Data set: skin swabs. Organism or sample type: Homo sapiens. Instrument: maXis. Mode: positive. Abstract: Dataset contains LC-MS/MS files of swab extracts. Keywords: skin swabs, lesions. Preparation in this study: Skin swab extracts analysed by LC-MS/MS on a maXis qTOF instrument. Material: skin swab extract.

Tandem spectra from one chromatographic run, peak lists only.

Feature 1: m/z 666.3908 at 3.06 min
-----
226.150(0.155)
228.148(0.156)
228.919(0.185)
323.176(0.179)
419.183(0.151)
425.244(0.167)
483.244(0.155)
578.072(0.196)
615.790(0.156)
622.034(1.000)
630.025(0.161)
649.363(0.333)
658.594(0.188)
666.391(0.873)
-----

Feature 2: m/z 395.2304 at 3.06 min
-----
89.059(0.846)
133.087(0.574)
233.072(0.661)
257.167(0.629)
277.098(0.636)
279.138(0.593)
336.204(0.747)
349.169(0.512)
370.177(0.593)
375.724(0.549)
380.218(0.525)
386.720(1.000)
387.716(0.698)
393.172(0.519)
-----

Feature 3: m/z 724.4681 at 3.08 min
-----
177.125(0.115)
235.127(0.118)
241.086(0.113)
273.129(0.142)
275.108(0.118)
312.154(0.126)
372.133(0.123)
444.542(0.150)
512.617(0.117)
562.802(0.117)
633.657(0.118)
692.066(0.119)
704.014(0.126)
724.467(1.000)
-----

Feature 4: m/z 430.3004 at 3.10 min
-----
93.072(0.191)
177.109(0.354)
215.126(0.185)
221.133(0.211)
228.118(0.702)
243.029(0.215)
243.128(0.176)
245.184(0.226)
261.046(0.324)
322.688(0.193)
380.233(0.267)
408.716(0.272)
413.277(1.000)
414.280(0.193)
-----

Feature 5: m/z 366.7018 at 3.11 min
-----
83.050(0.213)
103.040(0.220)
133.083(0.165)
173.077(0.260)
186.098(0.175)
191.062(0.159)
211.111(0.250)
230.109(0.185)
239.132(0.137)
251.092(0.122)
275.051(0.165)
333.172(0.127)
365.123(1.000)
365.202(0.152)
-----

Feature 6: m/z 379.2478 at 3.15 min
-----
89.062(0.188)
125.065(0.207)
133.087(0.664)
177.113(0.343)
221.090(0.185)
243.142(0.180)
245.136(0.146)
265.165(0.195)
277.107(0.156)
304.145(0.140)
317.178(0.171)
345.165(0.168)
362.224(1.000)
373.208(0.195)
-----

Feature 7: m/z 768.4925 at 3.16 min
-----
129.115(0.300)
181.096(0.315)
193.055(0.315)
201.135(0.404)
219.133(0.327)
256.152(0.377)
293.169(0.312)
294.090(0.319)
502.250(0.342)
537.213(0.289)
644.118(0.454)
644.311(0.289)
761.166(0.558)
768.496(1.000)
-----

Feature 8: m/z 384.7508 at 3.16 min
-----
103.037(0.620)
115.078(0.518)
133.093(0.651)
177.114(0.590)
199.128(0.579)
219.124(0.530)
224.089(0.476)
235.122(0.590)
311.203(0.573)
340.021(0.500)
369.213(1.000)
369.715(0.669)
383.167(0.542)
383.207(0.976)
-----

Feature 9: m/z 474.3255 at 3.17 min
-----
89.058(0.159)
127.075(0.139)
133.063(0.172)
167.106(0.162)
191.127(0.291)
205.147(0.142)
228.120(0.239)
269.139(0.406)
306.186(0.224)
312.093(0.148)
341.111(0.153)
351.250(0.151)
457.306(1.000)
472.272(0.202)
-----

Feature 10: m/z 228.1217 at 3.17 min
-----
110.102(0.281)
145.935(0.106)
149.036(0.125)
149.100(0.179)
155.110(0.214)
228.119(1.000)
-----

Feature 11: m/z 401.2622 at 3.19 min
-----
89.059(0.457)
133.085(1.000)
147.098(0.126)
177.111(0.614)
221.139(0.255)
222.142(0.128)
254.148(0.154)
265.162(0.202)
383.264(0.359)
384.231(0.684)
384.743(0.253)
385.244(0.131)
392.752(0.310)
395.227(0.446)
-----

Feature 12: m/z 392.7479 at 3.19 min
-----
89.060(0.853)
102.071(0.248)
133.088(1.000)
166.097(0.108)
177.111(0.884)
177.163(0.100)
178.116(0.147)
199.128(0.120)
221.141(0.440)
232.139(0.140)
239.149(0.112)
243.152(0.106)
331.200(0.098)
384.226(0.160)
-----

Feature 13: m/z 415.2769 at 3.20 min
-----
131.068(0.677)
146.083(0.590)
220.047(0.559)
220.100(0.748)
224.053(0.677)
246.195(0.630)
251.098(0.599)
291.148(0.725)
350.226(0.677)
355.299(0.653)
377.189(1.000)
395.360(1.000)
399.182(0.716)
413.718(1.000)
-----

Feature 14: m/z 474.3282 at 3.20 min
-----
103.039(0.342)
119.059(0.292)
128.110(0.348)
195.126(0.289)
228.126(0.422)
235.160(0.314)
248.043(0.295)
263.192(0.323)
269.134(0.286)
279.193(0.252)
305.145(0.255)
457.303(1.000)
472.261(0.277)
472.310(0.320)
-----

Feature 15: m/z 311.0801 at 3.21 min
-----
156.077(0.115)
175.037(0.102)
208.094(0.089)
218.016(0.096)
247.141(0.114)
253.282(0.086)
262.121(0.107)
265.250(0.098)
276.164(0.104)
277.143(0.110)
291.135(0.153)
292.138(0.149)
309.146(0.292)
311.081(1.000)
-----

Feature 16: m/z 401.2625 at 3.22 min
-----
103.075(0.202)
131.071(0.193)
133.085(0.249)
147.101(0.388)
166.098(0.224)
188.126(0.211)
193.046(0.525)
228.095(0.190)
265.162(0.211)
294.020(0.233)
337.191(0.209)
349.010(0.251)
383.260(1.000)
387.168(0.190)
-----

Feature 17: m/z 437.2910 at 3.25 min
-----
97.083(0.455)
131.074(0.521)
133.089(1.000)
147.997(0.321)
177.113(0.708)
204.119(0.373)
221.112(0.531)
228.116(0.359)
230.124(0.431)
264.804(0.368)
359.177(0.359)
396.030(0.407)
428.228(0.349)
428.778(0.799)
-----

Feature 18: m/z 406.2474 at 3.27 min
-----
89.055(0.379)
95.022(0.311)
124.082(0.391)
133.089(0.729)
158.965(0.355)
199.050(0.506)
216.171(0.347)
244.169(0.446)
261.132(0.403)
326.228(0.395)
362.263(0.669)
390.192(0.355)
404.238(0.510)
406.248(1.000)
-----

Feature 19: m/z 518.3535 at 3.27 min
-----
89.064(0.281)
188.071(0.269)
194.131(0.240)
205.153(0.249)
226.101(0.266)
228.123(0.243)
235.153(0.287)
271.114(0.307)
381.225(0.313)
413.307(0.243)
433.402(0.281)
462.006(0.295)
501.335(0.398)
518.349(1.000)
-----

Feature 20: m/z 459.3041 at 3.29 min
-----
86.095(0.452)
103.076(0.471)
117.090(0.574)
133.087(0.800)
188.132(0.542)
207.109(0.484)
265.161(0.471)
290.034(0.574)
309.192(0.439)
429.793(0.677)
441.194(0.632)
442.262(0.458)
450.791(1.000)
457.246(0.755)
-----

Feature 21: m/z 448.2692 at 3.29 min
-----
133.087(0.855)
144.082(0.146)
147.100(0.132)
177.112(1.000)
199.127(0.133)
210.118(0.553)
239.158(0.133)
254.137(0.184)
262.134(0.143)
271.123(0.179)
276.164(0.135)
428.760(0.143)
437.276(0.147)
439.268(0.223)
-----

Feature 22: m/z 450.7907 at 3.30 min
-----
89.062(0.059)
131.068(0.048)
133.084(0.175)
149.026(0.057)
177.112(0.162)
193.052(0.129)
200.105(0.047)
232.130(0.132)
311.178(0.063)
431.190(0.050)
435.725(0.048)
440.251(0.082)
448.282(0.054)
449.273(1.000)
-----

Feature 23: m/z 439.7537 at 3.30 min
-----
89.059(0.783)
133.088(1.000)
133.131(0.187)
166.092(0.287)
177.113(0.559)
188.106(0.185)
199.121(0.344)
243.155(0.161)
246.127(0.156)
275.203(0.211)
347.166(0.169)
381.024(0.193)
428.784(0.161)
436.235(0.198)
-----

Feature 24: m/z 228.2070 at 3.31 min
-----
85.064(0.072)
156.141(0.151)
163.017(0.046)
169.098(0.090)
181.124(0.089)
183.149(1.000)
183.206(0.171)
184.146(0.055)
187.923(0.115)
211.092(0.141)
212.104(0.099)
228.205(0.297)
-----

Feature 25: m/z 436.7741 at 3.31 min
-----
80.056(0.350)
89.057(0.259)
103.041(0.329)
133.088(1.000)
163.105(0.270)
176.110(0.254)
177.111(0.355)
221.137(0.402)
234.125(0.293)
250.145(0.277)
265.161(0.544)
266.168(0.259)
353.214(0.262)
364.247(0.295)
-----

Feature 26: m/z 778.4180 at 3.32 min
-----
136.077(0.209)
169.137(0.146)
197.127(0.146)
209.126(0.210)
217.130(0.156)
275.101(0.275)
292.132(0.242)
436.113(0.154)
439.205(0.167)
493.233(0.153)
693.980(0.154)
753.961(0.202)
776.065(0.164)
778.410(1.000)
-----

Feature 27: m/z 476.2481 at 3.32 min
-----
89.062(0.327)
123.078(0.260)
140.044(0.252)
228.118(0.235)
235.120(0.238)
238.069(0.280)
255.170(0.263)
265.092(0.247)
290.080(0.285)
373.890(0.258)
438.289(0.316)
468.229(0.235)
473.767(0.316)
476.253(1.000)
-----

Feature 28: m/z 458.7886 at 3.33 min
-----
89.059(0.947)
133.086(1.000)
134.094(0.155)
175.095(0.144)
177.110(0.515)
188.101(0.119)
199.131(0.132)
200.129(0.123)
221.135(0.273)
252.168(0.191)
265.163(0.348)
283.170(0.116)
441.272(0.167)
450.275(0.289)
-----

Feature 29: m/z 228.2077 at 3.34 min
-----
147.080(0.459)
147.120(0.376)
149.059(0.547)
181.118(0.331)
183.149(1.000)
191.106(0.403)
209.083(0.409)
211.134(0.309)
-----

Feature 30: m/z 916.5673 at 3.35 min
-----
286.121(0.178)
299.139(0.203)
357.230(0.198)
378.196(0.176)
392.218(0.196)
422.178(0.176)
514.255(0.184)
578.301(0.229)
582.283(0.211)
602.329(0.207)
787.420(0.207)
863.594(0.315)
868.634(0.219)
916.567(1.000)
-----

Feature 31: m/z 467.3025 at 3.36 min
-----
103.038(0.475)
133.086(1.000)
177.091(0.475)
191.091(0.397)
193.107(0.502)
199.126(0.493)
251.162(0.521)
254.134(0.420)
302.146(0.484)
302.677(0.502)
353.214(0.512)
440.406(0.571)
447.246(0.420)
458.804(0.448)
-----

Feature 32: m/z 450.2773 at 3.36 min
-----
117.093(0.464)
133.083(0.820)
163.099(0.376)
199.096(0.541)
221.126(0.376)
237.087(0.381)
238.139(0.706)
243.146(1.000)
280.104(0.546)
280.719(0.582)
303.115(0.552)
406.132(0.376)
426.960(0.433)
432.367(0.386)
-----

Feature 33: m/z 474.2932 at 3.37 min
-----
89.060(0.683)
103.037(0.081)
133.085(1.000)
134.089(0.128)
135.095(0.080)
155.099(0.205)
159.103(0.073)
177.113(0.459)
179.118(0.072)
221.141(0.250)
265.169(0.097)
283.167(0.084)
353.211(0.113)
465.776(0.086)
-----

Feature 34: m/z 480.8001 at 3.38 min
-----
89.060(0.507)
130.086(0.129)
131.070(0.210)
133.086(1.000)
166.094(0.153)
177.114(0.554)
199.127(0.215)
221.138(0.235)
314.004(0.131)
353.214(0.146)
397.248(0.243)
472.281(0.357)
479.251(0.185)
480.797(0.187)
-----

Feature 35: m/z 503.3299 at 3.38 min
-----
89.059(0.444)
133.086(0.639)
177.116(1.000)
217.140(0.581)
306.106(0.444)
384.200(0.468)
444.995(0.410)
459.204(0.458)
468.236(0.517)
469.262(0.512)
479.244(0.410)
494.813(0.424)
495.315(0.551)
503.330(0.473)
-----

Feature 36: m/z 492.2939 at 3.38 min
-----
89.061(0.191)
133.086(0.363)
134.088(0.063)
177.111(0.083)
178.114(0.072)
193.048(1.000)
194.054(0.062)
221.131(0.053)
232.130(0.151)
237.073(0.218)
475.218(0.376)
480.807(0.064)
483.285(0.113)
483.784(0.133)
-----

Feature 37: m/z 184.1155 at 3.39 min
-----
81.066(0.140)
97.980(0.017)
116.045(0.098)
141.959(0.314)
142.960(0.126)
143.090(0.071)
156.137(0.176)
161.097(0.296)
165.090(0.251)
167.102(0.130)
184.114(1.000)
-----

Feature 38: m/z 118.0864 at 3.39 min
-----
76.912(0.114)
118.087(1.000)
-----

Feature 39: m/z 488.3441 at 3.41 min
-----
89.059(0.238)
135.105(0.274)
147.101(0.256)
155.068(0.202)
187.074(0.211)
193.050(0.208)
254.138(0.218)
454.539(0.193)
471.326(1.000)
472.326(0.388)
480.809(0.314)
483.268(0.307)
486.307(0.204)
488.349(0.606)
-----

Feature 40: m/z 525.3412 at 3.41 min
-----
117.084(0.237)
131.072(0.419)
133.085(1.000)
177.110(0.320)
219.117(0.292)
222.146(0.347)
269.193(0.298)
350.195(0.267)
390.972(0.333)
395.316(0.220)
405.239(0.289)
419.767(0.220)
491.269(0.234)
516.823(0.397)
-----

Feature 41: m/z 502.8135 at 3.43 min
-----
89.060(0.435)
103.074(0.207)
117.090(0.268)
133.085(1.000)
166.097(0.165)
177.113(0.538)
221.138(0.411)
237.076(0.152)
249.161(0.152)
266.169(0.179)
301.140(0.148)
333.063(0.401)
473.289(0.170)
494.796(0.533)
-----

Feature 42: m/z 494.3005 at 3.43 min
-----
89.062(0.281)
133.088(0.686)
144.077(0.143)
161.114(0.139)
168.108(0.189)
177.113(1.000)
193.054(0.165)
199.127(0.217)
222.140(0.179)
228.131(0.235)
265.162(0.174)
403.250(0.149)
451.218(0.140)
494.304(0.194)
-----

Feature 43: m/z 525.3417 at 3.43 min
-----
89.059(0.339)
133.086(1.000)
175.094(0.137)
177.111(0.538)
199.126(0.187)
221.139(0.267)
265.167(0.135)
283.175(0.195)
283.203(0.101)
295.690(0.100)
353.220(0.101)
516.314(0.132)
517.333(0.104)
523.273(0.437)
-----

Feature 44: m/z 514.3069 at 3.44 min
-----
89.059(0.265)
102.068(0.115)
131.075(0.083)
133.086(1.000)
166.090(0.076)
177.110(0.464)
199.124(0.167)
221.138(0.163)
243.151(0.163)
265.164(0.190)
266.168(0.074)
333.054(0.074)
494.297(0.071)
512.182(0.068)
-----

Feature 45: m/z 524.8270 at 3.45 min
-----
89.060(0.324)
133.085(1.000)
175.094(0.124)
177.111(0.333)
208.135(0.126)
221.139(0.224)
243.152(0.155)
265.166(0.124)
287.191(0.100)
353.218(0.116)
423.023(0.087)
516.306(0.103)
523.283(0.186)
524.832(0.268)
-----

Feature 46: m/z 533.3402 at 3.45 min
-----
89.057(0.285)
133.087(1.000)
177.111(0.470)
193.049(0.624)
237.077(0.217)
254.142(0.197)
317.704(0.182)
515.340(0.278)
516.345(0.203)
519.250(0.356)
524.827(0.777)
525.322(0.364)
527.299(0.251)
533.347(0.226)
-----

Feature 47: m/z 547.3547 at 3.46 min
-----
133.085(0.607)
159.105(0.365)
175.100(0.411)
185.048(0.406)
195.099(0.502)
227.917(0.530)
229.151(0.685)
295.226(0.384)
333.062(0.945)
349.031(0.771)
494.250(0.443)
518.255(0.406)
539.341(1.000)
547.349(0.525)
-----

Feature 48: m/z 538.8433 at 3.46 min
-----
89.064(0.103)
149.022(0.141)
177.114(0.139)
193.048(0.626)
194.053(0.173)
228.118(0.140)
237.075(0.260)
281.105(0.171)
333.063(1.000)
519.244(0.357)
527.303(0.228)
535.799(0.157)
536.319(0.171)
537.321(0.743)
-----

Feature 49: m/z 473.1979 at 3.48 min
-----
133.083(0.100)
167.110(0.066)
284.175(0.075)
285.123(0.056)
289.140(0.058)
295.096(0.056)
321.203(0.058)
349.030(0.055)
366.229(0.069)
378.895(0.057)
395.189(0.073)
452.242(0.055)
457.803(0.074)
473.203(1.000)
-----

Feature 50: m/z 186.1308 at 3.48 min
-----
87.026(0.173)
89.041(0.146)
99.067(0.190)
123.115(0.151)
141.061(0.134)
143.090(0.120)
145.095(0.122)
146.094(0.120)
163.117(0.499)
168.104(0.155)
169.118(0.140)
186.131(1.000)
-----

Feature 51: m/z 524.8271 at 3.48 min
-----
89.062(0.571)
103.075(0.350)
119.069(0.238)
127.075(0.265)
133.085(1.000)
177.121(0.691)
199.127(0.615)
207.121(0.208)
221.136(0.249)
222.149(0.219)
233.084(0.227)
274.151(0.227)
307.189(0.260)
481.250(0.240)
-----

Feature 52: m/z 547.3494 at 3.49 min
-----
89.060(0.757)
133.085(1.000)
134.087(0.144)
177.110(0.802)
193.044(0.090)
199.125(0.137)
219.126(0.133)
221.136(0.154)
232.124(0.124)
265.170(0.136)
309.194(0.120)
538.324(0.089)
542.282(0.107)
545.287(0.089)
-----

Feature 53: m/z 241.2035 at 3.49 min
-----
79.054(0.027)
95.083(0.020)
123.117(0.132)
134.061(0.027)
140.142(0.019)
167.103(0.025)
185.117(0.020)
203.069(0.020)
203.133(0.016)
207.152(0.018)
221.152(0.006)
223.123(0.014)
237.062(0.026)
241.203(1.000)
-----

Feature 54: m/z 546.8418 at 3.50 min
-----
89.060(0.291)
103.036(0.076)
133.086(1.000)
177.113(0.317)
193.052(0.099)
235.158(0.077)
252.177(0.088)
274.183(0.096)
309.190(0.082)
505.845(0.083)
529.322(0.129)
538.824(0.103)
545.291(0.080)
546.841(0.182)
-----

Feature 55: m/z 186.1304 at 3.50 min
-----
125.094(0.096)
127.093(0.250)
145.105(0.267)
147.122(0.126)
163.117(0.857)
164.118(0.411)
186.129(1.000)
-----

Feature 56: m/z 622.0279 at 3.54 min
-----
103.084(0.039)
133.089(0.048)
176.045(0.041)
218.132(0.035)
227.926(0.079)
235.150(0.056)
291.945(0.050)
329.961(0.061)
394.042(0.039)
514.096(0.034)
539.224(0.038)
620.332(0.036)
620.422(0.309)
622.030(1.000)
-----

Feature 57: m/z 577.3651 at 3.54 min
-----
89.075(0.476)
133.087(0.778)
134.090(0.589)
155.102(0.415)
177.109(0.480)
193.057(0.669)
221.139(0.452)
254.153(0.536)
265.166(0.959)
281.110(0.831)
318.203(0.403)
489.201(0.411)
568.864(0.794)
569.353(1.000)
-----

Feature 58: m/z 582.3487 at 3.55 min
-----
89.059(0.327)
133.086(1.000)
134.088(0.084)
175.096(0.205)
177.111(0.879)
193.049(0.110)
199.127(0.118)
221.139(0.310)
265.167(0.188)
283.176(0.122)
309.188(0.128)
441.266(0.105)
571.326(0.111)
582.349(0.194)
-----

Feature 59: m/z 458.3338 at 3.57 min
-----
129.068(0.282)
161.134(0.260)
175.112(0.282)
191.068(0.308)
191.133(0.545)
205.139(0.276)
224.146(0.260)
263.182(0.279)
385.229(0.263)
393.087(0.351)
441.306(1.000)
442.316(0.403)
456.311(0.523)
458.327(0.773)
-----

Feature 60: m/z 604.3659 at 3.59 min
-----
89.059(0.363)
133.086(1.000)
177.112(0.232)
178.118(0.067)
183.105(0.065)
199.124(0.094)
221.140(0.260)
243.148(0.070)
265.164(0.166)
309.190(0.072)
328.207(0.108)
353.216(0.075)
372.237(0.067)
604.361(0.216)
-----

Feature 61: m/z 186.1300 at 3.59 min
-----
100.958(0.143)
127.098(0.116)
127.976(0.034)
142.104(0.123)
145.104(0.518)
156.894(0.046)
163.117(1.000)
164.116(0.223)
169.062(0.048)
186.129(0.588)
-----

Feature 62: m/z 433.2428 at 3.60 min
-----
89.060(0.187)
124.081(0.192)
133.085(0.666)
155.098(0.290)
166.089(0.304)
168.077(0.192)
177.118(0.251)
181.055(0.174)
221.090(0.199)
221.141(0.313)
228.119(1.000)
229.126(0.317)
291.183(0.173)
433.238(0.493)
-----

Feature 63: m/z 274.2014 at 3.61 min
-----
100.130(0.049)
101.058(0.023)
144.136(0.386)
153.130(0.031)
155.089(0.093)
170.121(0.072)
171.111(0.066)
174.105(0.089)
178.105(0.113)
188.127(0.239)
195.953(0.105)
257.156(0.059)
274.201(1.000)
-----

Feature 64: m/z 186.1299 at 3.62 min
-----
101.044(0.138)
117.069(0.136)
119.974(0.114)
127.110(0.131)
140.087(0.146)
142.081(0.132)
144.002(0.138)
145.103(0.386)
162.101(0.187)
163.114(0.877)
164.113(0.325)
181.123(0.235)
182.130(0.179)
186.129(1.000)
-----

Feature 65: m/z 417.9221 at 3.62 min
-----
89.061(0.700)
106.050(0.309)
124.082(0.605)
133.088(1.000)
135.110(0.314)
177.112(0.736)
177.142(0.321)
199.149(0.297)
221.131(0.347)
238.155(0.303)
266.180(0.314)
327.200(0.362)
337.205(0.303)
399.201(0.335)
-----

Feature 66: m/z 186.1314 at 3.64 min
-----
75.027(0.070)
116.924(0.048)
117.978(0.065)
127.094(0.072)
128.973(0.048)
142.100(0.060)
143.959(0.051)
145.105(0.261)
146.110(0.084)
163.086(0.062)
163.114(1.000)
167.070(0.051)
168.101(0.052)
186.131(0.627)
-----

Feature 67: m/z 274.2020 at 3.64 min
-----
126.136(0.079)
144.135(0.158)
145.133(0.060)
149.133(0.086)
156.163(0.096)
159.117(0.126)
170.125(0.071)
188.124(0.306)
189.132(0.099)
209.104(0.085)
211.979(0.112)
274.199(1.000)
-----

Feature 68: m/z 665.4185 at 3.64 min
-----
89.058(0.134)
102.066(0.252)
124.080(0.214)
133.086(0.561)
177.111(1.000)
188.106(0.152)
193.051(0.206)
221.141(0.256)
622.025(0.636)
656.898(0.300)
657.407(0.394)
657.901(0.318)
659.376(0.350)
665.423(0.806)
-----

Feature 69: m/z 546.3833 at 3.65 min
-----
101.060(0.186)
161.155(0.136)
196.061(0.143)
237.138(0.149)
249.170(0.139)
250.073(0.139)
299.174(0.183)
336.196(0.135)
436.205(0.160)
490.769(0.136)
512.292(0.167)
529.348(0.408)
530.359(0.164)
546.386(1.000)
-----

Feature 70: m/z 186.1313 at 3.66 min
-----
117.977(0.024)
127.094(0.306)
142.084(0.068)
145.105(0.247)
146.114(0.116)
158.115(0.061)
163.114(1.000)
164.122(0.073)
181.946(0.085)
-----

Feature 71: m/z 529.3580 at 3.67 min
-----
91.061(0.393)
103.073(0.410)
150.079(0.367)
205.148(1.000)
250.056(0.440)
263.189(0.359)
398.217(0.367)
439.132(0.355)
441.541(0.363)
481.205(0.355)
495.050(0.367)
495.229(0.363)
495.279(0.487)
529.354(0.517)
-----

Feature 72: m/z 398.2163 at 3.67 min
-----
93.058(0.138)
125.984(0.087)
168.104(0.098)
209.125(0.106)
210.151(0.166)
210.197(0.096)
213.076(0.119)
214.113(0.136)
237.112(0.117)
240.166(0.099)
251.141(0.100)
318.244(0.098)
356.107(0.091)
398.217(1.000)
-----

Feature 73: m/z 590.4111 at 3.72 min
-----
89.063(0.211)
117.054(0.131)
133.088(0.373)
161.119(0.331)
191.140(0.172)
201.122(0.137)
252.158(0.198)
322.194(0.152)
330.918(0.159)
557.622(0.132)
573.370(0.392)
587.317(0.132)
588.394(0.190)
590.410(1.000)
-----

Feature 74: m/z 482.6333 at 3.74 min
-----
89.059(0.335)
103.036(0.214)
117.099(0.214)
133.087(0.707)
177.111(1.000)
178.118(0.234)
221.140(0.906)
243.153(0.241)
265.162(0.284)
340.213(0.230)
354.930(0.219)
367.232(0.223)
371.229(0.300)
480.348(0.230)
-----

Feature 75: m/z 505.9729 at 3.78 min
-----
80.054(0.071)
89.061(0.257)
89.084(0.075)
124.080(0.110)
133.086(0.667)
146.090(0.070)
155.104(0.107)
157.091(0.109)
175.094(0.135)
177.111(1.000)
178.114(0.076)
221.135(0.112)
228.120(0.089)
265.167(0.065)
-----

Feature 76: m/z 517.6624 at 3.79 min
-----
89.061(0.547)
103.040(0.114)
117.095(0.109)
124.083(0.126)
131.068(0.158)
133.085(1.000)
134.090(0.108)
177.111(0.559)
199.127(0.116)
221.139(0.157)
243.149(0.235)
306.155(0.085)
353.216(0.114)
499.339(0.103)
-----

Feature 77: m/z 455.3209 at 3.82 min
-----
87.045(0.362)
125.102(0.293)
133.087(0.287)
149.017(0.305)
193.049(1.000)
228.146(0.333)
237.085(0.546)
265.169(0.443)
277.098(0.365)
295.137(0.368)
333.210(0.290)
373.196(0.264)
437.275(0.276)
453.342(0.313)
-----

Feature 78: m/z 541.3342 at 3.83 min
-----
89.060(0.370)
102.067(0.666)
133.087(1.000)
157.141(0.198)
177.111(0.924)
188.099(0.320)
199.131(0.210)
219.124(0.294)
221.137(0.462)
224.107(0.232)
265.169(0.210)
371.226(0.270)
494.270(0.214)
498.504(0.204)
-----

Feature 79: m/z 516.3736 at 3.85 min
-----
118.058(0.215)
134.087(0.247)
161.172(0.258)
176.098(0.265)
177.107(0.247)
191.136(0.298)
219.085(0.207)
263.184(0.328)
277.156(0.232)
299.110(0.220)
353.196(0.210)
397.160(0.212)
499.347(1.000)
516.371(0.977)
-----

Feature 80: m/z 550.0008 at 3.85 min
-----
89.060(0.446)
113.060(0.184)
133.086(1.000)
134.088(0.224)
147.063(0.122)
177.112(0.548)
207.855(0.119)
232.135(0.143)
243.152(0.183)
283.171(0.232)
441.271(0.120)
461.214(0.114)
519.004(0.115)
545.998(0.125)
-----

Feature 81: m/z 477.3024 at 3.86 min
-----
130.048(0.190)
147.081(0.169)
193.050(0.879)
194.057(0.168)
209.158(0.198)
237.075(0.362)
392.721(0.186)
393.230(0.260)
398.731(0.162)
420.710(0.173)
434.128(0.160)
439.254(0.158)
458.266(0.156)
477.302(1.000)
-----

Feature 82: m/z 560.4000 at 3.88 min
-----
103.076(0.209)
130.086(0.233)
133.088(0.295)
147.103(0.364)
152.059(0.198)
184.106(0.207)
307.171(0.205)
307.214(0.192)
355.108(0.207)
380.185(0.209)
543.375(0.683)
544.372(0.225)
557.265(0.211)
560.392(1.000)
-----

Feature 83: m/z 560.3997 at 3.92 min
-----
123.039(0.459)
253.179(0.505)
263.190(0.422)
373.200(0.592)
415.235(0.438)
509.994(0.541)
535.971(0.371)
540.238(0.412)
541.300(0.392)
543.375(0.768)
544.273(0.484)
544.382(1.000)
557.255(0.577)
558.385(0.505)
-----

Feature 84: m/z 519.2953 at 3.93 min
-----
133.087(0.542)
140.054(0.348)
159.048(0.407)
193.056(1.000)
194.048(0.310)
196.074(0.321)
228.119(0.548)
237.057(0.462)
237.077(0.404)
240.095(0.341)
280.087(0.290)
315.160(0.300)
444.841(0.297)
498.313(0.317)
-----

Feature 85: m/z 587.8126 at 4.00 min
-----
133.084(0.236)
155.103(0.193)
175.095(0.219)
177.108(0.273)
193.050(1.000)
219.159(0.206)
237.077(0.720)
245.134(0.201)
277.095(0.236)
394.199(0.295)
519.066(0.271)
577.331(0.363)
585.346(0.206)
587.816(0.475)
-----

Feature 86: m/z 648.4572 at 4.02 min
-----
89.060(0.217)
133.083(0.243)
196.081(0.227)
199.111(0.276)
228.135(0.192)
235.113(0.206)
249.224(0.192)
265.132(0.185)
277.102(0.208)
346.250(0.180)
405.236(0.220)
427.301(0.178)
454.237(0.224)
648.451(1.000)
-----

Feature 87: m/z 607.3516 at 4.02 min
-----
89.049(0.194)
110.034(0.214)
133.091(0.363)
175.037(0.149)
175.094(0.140)
177.111(0.529)
189.045(0.145)
189.169(0.180)
193.050(1.000)
226.105(0.175)
237.076(0.510)
238.083(0.236)
256.139(0.158)
339.214(0.149)
-----

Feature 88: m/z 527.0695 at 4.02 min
-----
89.061(0.899)
101.061(0.177)
131.070(0.310)
133.086(0.766)
134.092(0.141)
136.053(0.134)
155.100(0.174)
177.112(1.000)
221.137(0.228)
265.165(0.354)
276.155(0.160)
309.192(0.229)
511.311(0.140)
513.457(0.145)
-----

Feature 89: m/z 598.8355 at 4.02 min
-----
87.033(0.492)
110.072(0.400)
133.085(0.832)
133.102(0.480)
193.049(0.440)
221.135(0.404)
237.076(1.000)
279.100(0.364)
283.176(0.488)
327.174(0.428)
423.262(0.428)
591.851(0.508)
597.263(0.540)
598.837(0.696)
-----

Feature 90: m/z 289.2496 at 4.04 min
-----
113.061(0.248)
115.043(0.157)
138.063(0.130)
185.098(0.147)
187.147(0.202)
207.102(0.177)
209.023(0.161)
211.141(0.124)
226.152(0.226)
226.184(1.000)
227.145(0.263)
244.161(0.139)
244.189(0.764)
245.160(0.299)
-----

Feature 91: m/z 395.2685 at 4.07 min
-----
118.084(1.000)
123.119(0.203)
142.094(0.159)
163.110(0.219)
249.173(0.161)
331.136(0.164)
347.183(0.155)
349.190(0.208)
351.243(0.166)
352.241(0.175)
359.178(0.161)
373.900(0.164)
375.218(0.226)
377.193(0.188)
-----
